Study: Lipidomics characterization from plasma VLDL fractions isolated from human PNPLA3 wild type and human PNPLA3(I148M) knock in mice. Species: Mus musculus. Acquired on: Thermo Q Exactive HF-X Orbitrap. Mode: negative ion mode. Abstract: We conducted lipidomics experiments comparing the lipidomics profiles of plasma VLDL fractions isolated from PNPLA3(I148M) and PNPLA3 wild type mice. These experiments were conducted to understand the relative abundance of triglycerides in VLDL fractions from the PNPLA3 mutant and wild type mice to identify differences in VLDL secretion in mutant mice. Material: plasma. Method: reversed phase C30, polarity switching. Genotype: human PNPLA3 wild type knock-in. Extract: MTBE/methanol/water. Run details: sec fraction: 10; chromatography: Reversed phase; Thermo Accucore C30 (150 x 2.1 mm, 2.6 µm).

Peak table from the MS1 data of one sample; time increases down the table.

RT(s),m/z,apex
487,587.9069,8.4e4
487,376.0681,8.0e4
488,249.1178,9.5e4
488,247.7947,8.4e4
488,212.9649,7.2e4
488,280.0900,5.9e4
489,224.9632,1.2e5
489,249.2140,9.3e4
489,522.9111,6.4e4
489,770.9620,4.9e4
490,600.9202,5.1e4
491,486.9525,9.0e4
491,237.0757,6.3e4
491,666.8443,5.9e4
493,540.9241,9.3e4
494,598.9220,6.0e4
494,572.8225,5.7e4
494,294.9542,5.0e4
494,248.9495,2.4e5
494,212.8818,5.8e4
495,212.9106,1.8e5
495,250.9807,1.0e5
495,514.8942,7.7e4
495,399.9602,5.2e4
496,224.9665,1.3e5
496,573.8913,6.2e4
497,362.9413,4.9e4
498,773.6423,6.7e4
499,248.8281,8.7e4
499,458.8947,8.2e4
499,253.1449,6.5e4
500,372.1277,5.9e4
500,636.8770,5.8e4
500,367.1348,5.0e4
501,299.0981,7.4e4
502,212.9106,1.9e5
502,762.6023,1.0e5
502,304.9146,8.2e4
502,576.8826,7.1e4
502,353.9547,7.7e4
502,456.8985,7.4e4
503,500.9066,1.0e5
503,245.9891,8.9e4
503,317.0967,6.1e4
504,249.9635,9.3e4
504,632.8839,6.9e4
504,554.9391,6.2e4
504,571.8933,6.0e4
504,480.9611,5.0e4
505,231.0485,6.7e4
505,756.9457,5.5e4
506,466.9451,8.3e4
507,248.8300,1.0e5
507,384.9485,6.1e4
508,486.9525,5.6e4
509,325.1845,7.5e4
509,249.2199,6.8e4
509,396.8913,6.1e4
509,208.0726,8.2e4
509,424.8888,7.9e4
509,586.8368,6.5e4
509,688.9574,6.3e4
509,301.5252,5.7e4
509,666.8449,5.2e4
510,249.9640,9.8e4
511,212.8818,6.1e4
512,838.9488,9.2e4
512,243.0605,8.6e4
512,201.0989,7.9e4
512,357.0647,5.9e4
512,267.0681,5.4e4
514,343.1241,8.2e4
515,250.9806,1.3e5
515,262.9897,8.4e4
515,458.8948,5.7e4
517,250.1603,9.6e4
517,514.9216,7.5e4
518,249.2192,7.1e4
519,224.9650,1.3e5
519,794.9523,7.2e4
519,586.8379,6.0e4
520,372.1141,9.1e4
520,287.0695,6.7e4
521,249.2138,1.1e5
521,212.9649,7.1e4
523,514.8941,8.2e4
523,284.9429,6.8e4
523,384.9487,6.6e4
524,554.9391,7.4e4
525,237.0757,6.1e4
526,248.8261,9.1e4
526,236.9297,9.0e4
526,638.8131,5.0e4
527,210.8838,9.5e4
527,688.9576,7.0e4
527,616.8707,6.6e4
528,224.9616,1.5e5
529,230.0415,7.2e4
530,471.9431,5.8e4
530,301.5252,5.7e4
532,243.0605,9.8e4
532,299.0982,7.1e4
533,458.8943,7.1e4
533,456.8983,6.1e4
534,325.1845,8.8e4
534,552.9427,8.2e4
534,542.8544,7.0e4
535,376.0681,8.5e4
536,209.1542,4.9e4
537,384.9488,6.4e4
538,688.9576,8.1e4
538,393.9439,5.9e4
539,248.9494,2.3e5
539,248.9373,1.5e5
539,330.1121,7.3e4
540,652.8292,9.4e4
540,230.0414,7.3e4
540,237.0757,6.7e4
541,311.0478,6.3e4
542,224.9643,8.8e4
542,294.9541,6.8e4
542,299.0979,6.5e4
543,212.9649,7.6e4
543,590.8975,5.4e4
544,231.0481,5.3e4
545,249.1191,9.4e4
546,236.9299,8.2e4
546,247.7949,7.6e4
546,262.9897,7.1e4
547,372.1140,8.7e4
547,353.9551,6.5e4
548,242.1766,8.7e4
548,346.9974,7.3e4
548,294.1792,6.9e4
548,244.1139,6.8e4
549,376.0680,8.8e4
549,735.5825,7.9e4
550,540.9239,5.5e4
550,362.9418,5.4e4
551,299.0981,6.8e4
552,384.9486,8.3e4
553,642.8074,1.0e5
553,282.9427,5.4e4
553,414.9850,5.2e4
554,235.9193,5.1e4
555,343.1238,5.9e4
556,237.0756,6.4e4
556,267.0681,8.0e4
557,658.8196,6.7e4
557,634.8813,6.6e4
558,726.6460,9.4e4
558,652.8285,8.9e4
559,359.1082,9.8e4
559,514.9211,6.9e4
559,284.9429,6.8e4
561,838.9493,8.5e4
561,357.1167,6.6e4
562,369.8787,1.0e5
562,250.1605,9.8e4
562,253.1449,9.1e4
562,201.0989,8.3e4
562,249.9640,8.1e4
562,756.9461,6.7e4
562,486.9521,6.0e4
563,248.9326,8.7e4
563,466.9448,5.7e4
564,247.7948,8.9e4
564,236.9299,9.6e4
564,343.1243,6.3e4
565,248.9374,1.7e5
565,534.9315,6.6e4
566,640.8110,7.0e4
566,688.9578,5.4e4
568,514.8939,9.0e4
568,353.9550,7.2e4
571,243.0605,8.9e4
571,582.9090,8.6e4
571,249.0099,1.2e5
571,367.1348,5.8e4
572,245.9891,7.8e4
573,236.9298,6.3e4
574,552.9425,1.0e5
574,262.9896,8.5e4
578,284.9429,8.0e4
578,616.8702,7.2e4
579,602.8545,6.6e4
580,652.8284,7.4e4
581,514.9219,6.7e4
583,500.9071,9.1e4
583,301.5250,6.3e4
583,424.8890,6.2e4
586,212.9649,7.5e4
586,256.9556,6.1e4
588,248.7304,1.4e5
588,249.1166,7.7e4
588,249.2192,7.2e4
589,642.8073,8.7e4
589,330.1122,6.2e4
591,242.1766,9.2e4
591,384.9486,7.9e4
591,466.9451,7.1e4
591,294.9541,6.7e4
592,299.0980,7.2e4
592,652.8283,6.1e4
593,236.9298,1.0e5
595,372.1141,1.1e5
595,514.9213,6.9e4
595,284.9428,6.6e4
595,224.9607,1.5e5
595,424.8887,7.7e4
595,369.8789,7.3e4
595,362.8763,6.6e4
596,244.1139,9.6e4
596,472.9364,8.0e4
596,590.8981,5.9e4
596,237.0757,5.7e4
596,621.8673,5.1e4
597,267.0680,7.3e4
597,357.0642,7.3e4
598,582.9091,8.3e4
598,346.9974,7.6e4
598,506.8727,5.1e4
599,325.1847,8.9e4
601,658.8190,6.4e4
602,250.9806,8.8e4
602,247.7951,8.7e4
603,550.8807,1.1e5
603,250.1603,8.3e4
604,362.9413,6.5e4
604,456.8981,5.8e4
606,248.9329,1.1e5
606,376.0683,6.6e4
606,231.0489,6.4e4
607,249.1179,1.0e5
607,640.8105,9.0e4
607,236.9300,7.0e4
608,301.5254,6.9e4
609,616.8702,1.0e5
609,359.1084,8.7e4
609,357.1168,7.3e4
609,602.8534,5.7e4
610,369.8789,7.1e4
610,735.5835,6.2e4
610,769.5728,1.0e5
610,248.8269,1.0e5
611,330.1122,8.0e4
611,346.9975,7.0e4
611,582.9095,6.7e4
611,500.9074,6.4e4
611,299.0981,5.3e4
612,415.9253,5.8e4
613,224.9602,1.3e5
614,814.6013,8.5e4
615,248.8304,9.6e4
615,262.9897,7.8e4
615,590.8982,6.8e4
617,249.2144,1.0e5
617,632.8846,5.6e4
618,702.5886,1.6e5
619,534.9314,1.0e5
620,249.0100,1.2e5
620,299.0982,7.4e4
621,642.8075,6.9e4
621,259.9360,6.3e4
622,248.8274,1.0e5
622,304.9145,5.9e4
623,244.1139,9.0e4
623,248.7755,7.1e4
623,500.9070,6.0e4
624,838.9484,9.1e4
624,343.1241,7.5e4
625,814.6016,7.0e4
625,245.9890,6.5e4
625,353.9550,8.9e4
626,249.1201,9.2e4
626,472.9361,8.1e4
626,248.8316,7.0e4
626,237.0757,6.5e4
627,735.5830,7.8e4
627,219.0984,5.4e4
628,372.1275,6.1e4
629,224.9556,1.3e5
629,284.9430,6.1e4
630,250.9807,7.9e4
630,514.9211,6.6e4
631,845.5899,8.3e4
631,602.8529,6.2e4
632,249.0094,1.5e5
632,230.0415,6.8e4
632,235.9193,4.9e4
633,552.9428,8.1e4
633,658.8194,7.8e4
633,299.0980,8.3e4
633,249.9638,7.8e4
633,357.1168,7.0e4
634,582.8824,6.6e4
635,726.6459,1.1e5
635,357.0643,6.4e4
635,456.8990,5.8e4
635,542.8542,4.9e4
637,208.0726,9.8e4
637,443.1515,6.2e4
638,346.9974,7.9e4
638,249.9635,7.1e4
638,735.5830,6.4e4
639,369.1030,5.9e4
640,253.1449,9.0e4
640,472.9361,9.4e4
640,376.0679,7.6e4
640,304.9145,7.1e4
640,500.9065,7.0e4
640,284.9429,6.6e4
640,294.9540,6.1e4
641,248.8958,2.1e5
641,582.9089,8.6e4
642,331.9732,1.3e5
644,245.9891,8.2e4
645,568.8933,9.9e4
647,201.0990,1.0e5
647,325.1844,8.9e4
647,540.9239,4.9e4
648,367.1347,5.3e4
648,237.0758,6.6e4
650,814.6017,6.1e4
651,249.9641,9.0e4
651,610.8430,7.9e4
651,287.0698,7.9e4
651,212.9649,7.7e4
651,522.9101,4.9e4
652,299.0980,9.1e4
652,343.1243,8.9e4
652,576.8836,6.5e4
652,439.4163,5.8e4
652,311.0481,5.6e4
652,638.8128,4.9e4
653,727.6003,8.8e4
654,248.8267,9.2e4
654,602.8540,6.2e4
654,616.8698,5.1e4
655,299.9194,2.1e5
655,396.8917,5.5e4
656,247.7948,9.0e4
656,357.1167,6.6e4
656,267.0679,7.2e4
657,284.9431,6.5e4
658,236.9300,2.3e5
658,250.9808,1.5e5
658,224.9576,1.4e5
658,249.0099,1.2e5
658,249.1172,9.5e4
658,262.9896,9.3e4
659,845.5890,8.0e4
661,590.8982,6.9e4
662,285.9093,8.4e4
662,245.9891,6.1e4
663,249.9641,8.6e4
663,362.9415,8.1e4
663,500.9067,7.2e4
664,330.1120,8.5e4
664,610.8432,7.9e4
664,735.5816,5.8e4
666,237.0756,6.6e4
666,472.9361,5.8e4
667,840.9458,7.5e4
667,367.1351,7.0e4
667,239.0673,6.7e4
667,212.9650,6.3e4
668,550.9451,7.9e4
668,346.9976,5.9e4
671,249.2140,1.1e5
671,624.8594,9.4e4
671,250.1603,7.9e4
671,552.9426,6.1e4
671,403.0935,6.0e4
672,247.7949,9.5e4
672,536.8642,7.8e4
673,253.1451,8.1e4
674,301.5271,7.8e4
675,248.9368,1.4e5
676,224.9545,1.4e5
676,353.9548,7.7e4
677,325.1845,9.0e4
677,294.9539,6.4e4
678,446.9065,1.3e5
679,424.8891,7.1e4
680,652.8291,1.0e5
681,249.1181,1.0e5
681,550.8806,8.5e4
681,367.1353,7.7e4
681,253.1451,6.1e4
682,840.9468,6.6e4
682,439.4160,5.4e4
684,726.6457,7.2e4
685,212.9650,6.1e4
686,249.9639,9.0e4
686,425.4004,8.3e4
686,472.9365,7.4e4
686,482.9578,1.1e5
686,248.8306,9.4e4
686,624.8597,8.3e4
